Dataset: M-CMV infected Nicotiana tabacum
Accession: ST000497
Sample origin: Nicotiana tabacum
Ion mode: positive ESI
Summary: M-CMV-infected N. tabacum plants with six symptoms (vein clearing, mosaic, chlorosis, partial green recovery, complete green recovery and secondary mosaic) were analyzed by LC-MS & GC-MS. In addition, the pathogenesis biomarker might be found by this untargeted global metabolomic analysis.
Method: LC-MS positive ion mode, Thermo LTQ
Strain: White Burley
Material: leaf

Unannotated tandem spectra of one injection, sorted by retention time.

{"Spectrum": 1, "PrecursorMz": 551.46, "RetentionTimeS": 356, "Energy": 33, "productMz": [173.16,175.01,183.17,185.18,197.34,209.18,211.12,213.29,223.16,225.29,239.20,251.40,265.28,267.24,275.35,283.25,289.31,319.34,321.30,331.37,333.27,345.36,349.27,359.31,397.52,411.35,428.93,429.58,453.39,457.54,459.60,471.45,477.43,495.07,495.69,533.58], "y": [14,16,11,10,11,20,11,10,14,10,10,10,16,16,9,11,11,9,10,12,16,32,10,15,10,26,10,37,9,11,15,10,10,10,26,100]}

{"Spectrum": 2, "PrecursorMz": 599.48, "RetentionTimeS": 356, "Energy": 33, "productMz": [187.16,191.10,195.19,208.97,211.09,221.16,223.19,235.31,237.27,249.27,253.42,259.12,261.18,263.13,265.26,275.37,283.24,289.35,291.38,319.32,337.44,343.37,345.47,349.44,361.39,373.50,409.39,411.51,427.32,429.38,461.64,509.56,531.48,549.59,567.60,581.42], "y": [10,14,10,16,11,17,26,9,9,8,9,9,9,12,9,11,12,9,11,10,10,10,12,9,10,9,9,28,25,39,8,15,15,100,100,71]}

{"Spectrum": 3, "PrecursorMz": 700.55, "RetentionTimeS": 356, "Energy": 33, "productMz": [269.27,357.39,358.33,375.17,383.52,385.27,411.22,429.43,430.45,455.62,506.13,537.67,643.49,651.35,667.75,669.88,671.32,681.39,682.69,683.36], "y": [2,15,2,2,1,1,2,34,5,1,1,1,1,1,2,2,2,9,16,100]}

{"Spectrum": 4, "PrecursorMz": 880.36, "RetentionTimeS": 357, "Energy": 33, "productMz": [286.96,287.95,549.47,575.64,576.57,577.72,578.59,579.67,580.71,596.77,597.70,598.80,599.75,601.73,602.66,603.79,604.85,605.69,606.72,607.67,621.78,622.67,623.68,625.67,791.67,810.72,811.83,812.77,821.62,829.71,833.73,846.84,847.95,860.85,861.74,862.91], "y": [100,6,4,9,5,26,46,88,8,6,22,14,9,13,12,11,21,28,10,20,4,5,10,12,4,20,35,7,4,5,8,5,4,12,23,4]}

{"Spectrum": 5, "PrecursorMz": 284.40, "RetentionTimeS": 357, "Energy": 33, "productMz": [85.08,87.94,92.84,94.93,96.93,99.94,101.96,107.00,109.07,110.95,114.02,116.02,121.05,125.07,130.08,135.01,144.12,149.17,158.19,163.10,172.17,186.14,187.12,200.15,201.21,213.68,214.35,215.28,216.85,228.11,229.27,242.32,256.33,265.28,266.27,267.24], "y": [5,78,5,6,7,10,100,7,6,7,5,50,6,4,32,9,21,6,25,5,21,34,4,37,5,4,28,5,5,17,5,18,8,9,8,7]}

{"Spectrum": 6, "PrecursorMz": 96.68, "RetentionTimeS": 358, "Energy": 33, "productMz": [95.88,96.84], "y": [100,10]}

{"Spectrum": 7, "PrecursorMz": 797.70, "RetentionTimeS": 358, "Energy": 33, "productMz": [519.41,520.40], "y": [100,25]}

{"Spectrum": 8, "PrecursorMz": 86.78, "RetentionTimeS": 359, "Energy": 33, "productMz": [86.08,86.99], "y": [10,100]}

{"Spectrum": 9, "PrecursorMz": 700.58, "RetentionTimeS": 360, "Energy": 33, "productMz": [268.69,269.38,321.78,327.34,328.44,339.49,357.42,358.32,361.43,375.15,383.50,385.53,395.24,401.97,411.31,413.41,421.00,429.42,430.43,495.93,519.72,537.78,551.89,573.71,601.79,602.80,632.00,633.25,644.04,665.60,668.18,668.85,669.81,681.27,682.30,683.44], "y": [2,9,4,3,2,3,41,5,2,13,4,3,4,2,3,10,4,100,14,2,3,3,3,4,3,3,3,5,4,2,4,2,4,40,11,71]}

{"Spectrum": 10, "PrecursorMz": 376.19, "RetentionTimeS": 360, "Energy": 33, "productMz": [341.49,359.16], "y": [3,100]}

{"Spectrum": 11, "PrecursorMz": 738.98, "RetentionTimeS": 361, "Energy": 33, "productMz": [299.39,320.45,321.30,390.59,391.46,449.30,450.44,481.58,482.46,483.48,484.56,485.64,492.55,493.43,494.98,500.43,510.38,511.51,512.55,540.73,552.76,553.65,556.72,557.69,558.76,571.76,574.77,575.64,576.75,615.99,671.61,707.69,719.82,720.87,721.94,722.89], "y": [2,3,5,2,3,4,4,2,68,100,20,3,7,11,1,2,8,19,8,2,2,2,8,34,11,1,10,30,9,2,2,3,48,13,5,2]}

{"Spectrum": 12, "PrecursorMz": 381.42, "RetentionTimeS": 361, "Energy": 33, "productMz": [250.34,300.43,326.57,363.31], "y": [47,52,100,46]}

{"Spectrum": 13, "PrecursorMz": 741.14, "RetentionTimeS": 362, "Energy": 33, "productMz": [381.34,382.27], "y": [100,1]}

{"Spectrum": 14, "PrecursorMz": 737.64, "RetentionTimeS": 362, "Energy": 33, "productMz": [287.32,320.36,449.37,450.41,464.52,465.66,482.44,483.51,484.56,492.59,493.46,494.50,510.54,511.58,552.68,556.65,557.80,558.87,574.60,575.60,576.71,616.70,718.76,719.79,720.64], "y": [2,4,6,2,5,1,100,28,1,9,2,2,11,3,1,26,9,2,25,15,2,1,24,12,2]}

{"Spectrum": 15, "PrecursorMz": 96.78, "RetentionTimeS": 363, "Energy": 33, "productMz": [80.96,96.80], "y": [1,100]}

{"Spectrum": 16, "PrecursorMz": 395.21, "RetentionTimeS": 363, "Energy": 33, "productMz": [152.88,264.24,264.95,283.11], "y": [100,5,23,12]}

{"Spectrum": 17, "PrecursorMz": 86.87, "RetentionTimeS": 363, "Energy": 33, "productMz": [85.98,86.93], "y": [8,100]}

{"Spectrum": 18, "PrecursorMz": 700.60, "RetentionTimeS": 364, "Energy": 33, "productMz": [357.31,429.30,430.50,681.39,683.42], "y": [3,9,3,3,100]}

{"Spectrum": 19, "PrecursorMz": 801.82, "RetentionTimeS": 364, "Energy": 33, "productMz": [519.47,520.60,521.54,522.50,523.56,524.58], "y": [25,8,100,21,16,3]}

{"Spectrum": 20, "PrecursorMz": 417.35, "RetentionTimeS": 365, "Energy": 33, "productMz": [121.14,144.98,169.05,175.12,183.06,193.24,201.35,204.43,217.10,228.19,253.97,279.15,282.32,287.01,295.25,296.29,305.24,306.41,315.06,349.23,351.22,359.62,363.40,367.00,367.62,370.02,371.16,374.70,379.10,379.75,381.39,389.23,398.13,399.33,402.44,403.30], "y": [3,2,2,11,5,3,2,4,3,2,2,3,2,2,10,4,100,13,2,7,4,3,4,2,6,3,14,4,4,3,2,4,9,23,6,4]}

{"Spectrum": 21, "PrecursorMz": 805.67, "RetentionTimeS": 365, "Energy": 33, "productMz": [331.33,413.49,497.56,498.58,507.52,510.63,519.48,520.48,521.54,522.69,523.56,524.60,525.57,526.66,535.23,536.51,537.42,547.50,549.52,550.59,619.66,632.04,643.38,669.43,693.61,707.95,732.16,736.22,736.96,758.76,769.31,772.27,773.42,786.71,787.74,788.93], "y": [7,2,48,10,10,4,19,16,25,31,72,24,11,7,3,2,2,3,100,22,7,2,6,2,2,2,2,2,9,5,4,2,2,6,13,2]}

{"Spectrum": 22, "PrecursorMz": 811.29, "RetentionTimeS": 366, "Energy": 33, "productMz": [417.42], "y": [100]}

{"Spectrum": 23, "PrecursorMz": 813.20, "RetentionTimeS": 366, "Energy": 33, "productMz": [417.39,418.39], "y": [100,21]}

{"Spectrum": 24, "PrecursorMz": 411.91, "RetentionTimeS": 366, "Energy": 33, "productMz": [139.01,217.11,282.41,299.39,301.21,337.29,375.27,383.64,392.00], "y": [15,39,9,44,100,26,7,17,46]}

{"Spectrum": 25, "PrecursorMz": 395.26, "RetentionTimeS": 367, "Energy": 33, "productMz": [153.03,264.32,265.02], "y": [100,5,21]}

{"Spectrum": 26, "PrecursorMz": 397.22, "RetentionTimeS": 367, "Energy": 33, "productMz": [153.00,154.04,155.10,264.27,265.00,265.87,266.89], "y": [100,53,4,4,26,39,3]}

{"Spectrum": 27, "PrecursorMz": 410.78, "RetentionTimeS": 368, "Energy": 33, "productMz": [197.16,202.96,215.17,232.14,240.97,251.17,251.83,254.22,255.23,259.15,266.31,268.87,273.30,282.52,339.36,350.86,356.51,359.47,363.33,365.65,366.50,367.60,369.31,383.42,384.36,385.38,386.22,393.61,394.58,395.56,396.39,397.38,407.14,408.15,409.25,410.41], "y": [3,4,9,3,3,8,7,4,6,4,4,8,4,6,5,15,5,4,10,11,9,9,3,8,3,20,3,13,11,47,69,31,13,20,100,17]}

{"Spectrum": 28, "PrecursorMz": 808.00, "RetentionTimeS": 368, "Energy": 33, "productMz": [260.33,262.48,331.39,349.30,367.44,424.29,442.67,455.33,478.72,497.38,506.83,509.44,521.49,522.51,526.54,551.33,552.81,566.94,573.38,616.56,628.27,628.88,630.99,644.62,646.27,647.03,696.74,732.32,739.27,747.80,763.70,768.24,771.65,779.45,789.64,791.22], "y": [7,28,2,4,1,8,1,9,3,28,5,6,6,4,10,15,9,3,5,22,12,100,8,5,11,7,2,4,2,4,7,2,3,10,4,2]}

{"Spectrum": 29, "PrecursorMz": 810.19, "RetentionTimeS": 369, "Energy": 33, "productMz": [335.42,351.32,413.53,414.48,415.48,416.56,417.42,418.38,419.36,497.56,498.69,509.54,519.55,535.41,536.26,537.66,538.76,550.59,551.52,552.47,553.47,563.64,611.50,612.52,629.01,629.93,630.92,723.58,737.50,738.58,755.59,773.46,774.54,790.52,791.50,792.28], "y": [9,8,47,45,39,71,65,26,5,11,12,11,6,5,7,13,7,5,25,40,10,5,100,31,35,17,6,15,7,5,24,34,28,5,19,7]}

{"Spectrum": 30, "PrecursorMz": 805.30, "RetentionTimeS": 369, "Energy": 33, "productMz": [413.53,445.44,467.45,491.35,497.27,505.46,507.45,508.63,519.51,520.56,521.51,522.48,523.45,524.52,525.46,526.46,527.30,533.62,547.57,548.76,605.61,606.65,619.68,627.77,649.42,650.34,736.16,736.83,758.64,767.71,769.69,771.84,773.36,785.67,786.76,787.73], "y": [2,2,3,2,2,2,6,2,25,47,100,16,13,29,55,8,2,3,5,3,2,2,13,2,3,2,2,14,4,2,3,4,4,5,4,7]}

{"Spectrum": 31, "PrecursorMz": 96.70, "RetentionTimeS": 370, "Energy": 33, "productMz": [95.88,96.97], "y": [100,40]}

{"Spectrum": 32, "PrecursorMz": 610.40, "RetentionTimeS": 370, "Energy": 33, "productMz": [221.02,245.33,263.23,267.12,268.23,281.07,284.98,313.36,331.19,337.47,355.19,356.27,371.12,415.30,575.71,592.74,593.55], "y": [2,2,6,6,1,3,4,100,4,55,39,7,2,1,71,3,16]}

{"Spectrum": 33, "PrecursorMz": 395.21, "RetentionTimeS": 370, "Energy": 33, "productMz": [152.26,153.05,264.23,265.02], "y": [3,100,4,21]}

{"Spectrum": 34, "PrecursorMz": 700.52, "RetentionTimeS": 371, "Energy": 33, "productMz": [357.33,429.36,430.44,681.41,682.90,683.51], "y": [3,6,1,4,11,100]}

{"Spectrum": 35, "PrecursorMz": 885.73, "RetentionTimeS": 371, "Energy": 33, "productMz": [283.13,547.39,548.45,575.47,579.47,580.49,603.53,605.55,607.42,608.42,857.78,858.74], "y": [4,49,15,3,4,1,1,2,100,25,16,7]}

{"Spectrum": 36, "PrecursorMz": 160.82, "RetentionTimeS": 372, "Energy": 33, "productMz": [71.89,107.10,115.01,116.96,119.16,127.83,128.86,129.83,131.92,133.00,142.02,143.09,144.12,161.08], "y": [2,2,1,1,1,13,100,2,2,2,4,14,8,4]}

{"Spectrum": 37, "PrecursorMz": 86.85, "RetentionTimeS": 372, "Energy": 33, "productMz": [86.00,86.91], "y": [10,100]}

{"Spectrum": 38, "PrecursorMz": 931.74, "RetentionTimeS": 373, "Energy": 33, "productMz": [347.14,405.23,491.50,492.58,519.55,653.53,654.58,681.57,682.63,769.70,770.84], "y": [1,2,7,1,4,100,26,48,12,7,3]}

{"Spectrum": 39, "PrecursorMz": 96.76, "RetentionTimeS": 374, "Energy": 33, "productMz": [94.85,96.97], "y": [5,100]}

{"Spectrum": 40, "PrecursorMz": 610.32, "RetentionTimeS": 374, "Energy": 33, "productMz": [245.28,263.19,267.00,313.40,331.25,337.45,355.04,356.14,575.59,591.65,592.96,593.76], "y": [2,6,2,100,4,64,11,1,74,1,5,16]}
